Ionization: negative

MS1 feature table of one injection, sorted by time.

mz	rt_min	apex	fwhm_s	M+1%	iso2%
103.914	11.00	6.6e0	4	-	-
168.841	11.01	1.4e1	4	-	-
206.966	11.01	1.2e1	4	-	-
159.871	11.02	1.3e1	4	-	-
418.968	11.03	3.7e1	7	-	-
368.974	11.03	1.1e1	5	-	-
103.922	11.03	8.0e0	4	-	-
405.265	11.04	2.8e1	9	-	-
504.307	11.04	7.1e0	5	-	-
178.976	11.05	8.8e0	5	-	-
195.810	11.06	3.4e1	50	-	-
263.159	11.06	1.1e1	7	-	-
114.935	11.08	1.4e1	3	-	-
103.918	11.09	1.0e1	15	-	-
197.807	11.09	3.9e1	25	-	-
265.144	11.09	3.2e1	8	-	-
100.933	11.10	3.0e1	11	-	-
564.317	11.10	1.5e1	3	-	-
173.871	11.10	1.1e1	4	-	-
118.924	11.11	1.1e1	4	-	-
137.008	11.12	3.7e1	29	-	-
155.869	11.12	7.6e0	5	-	-
155.864	11.13	6.1e0	5	-	-
277.142	11.14	2.0e1	5	-	-
125.875	11.14	1.9e1	3	-	-
141.866	11.14	1.3e1	4	-	-
174.837	11.14	1.1e1	4	-	-
118.994	11.14	1.0e1	5	-	-
178.978	11.14	9.8e0	4	-	-
177.850	11.14	9.0e0	5	-	-
134.896	11.15	2.6e1	4	-	-
168.838	11.15	1.7e1	12	-	-
405.266	11.17	2.8e1	4	-	-
910.342	11.17	8.1e0	3	-	-
160.842	11.18	3.0e1	23	-	-
183.013	11.18	1.6e1	6	-	-
297.151	11.18	1.1e1	5	-	-
117.929	11.19	3.0e1	6	-	-
114.931	11.19	1.8e1	5	-	-
145.924	11.19	6.1e0	8	-	-
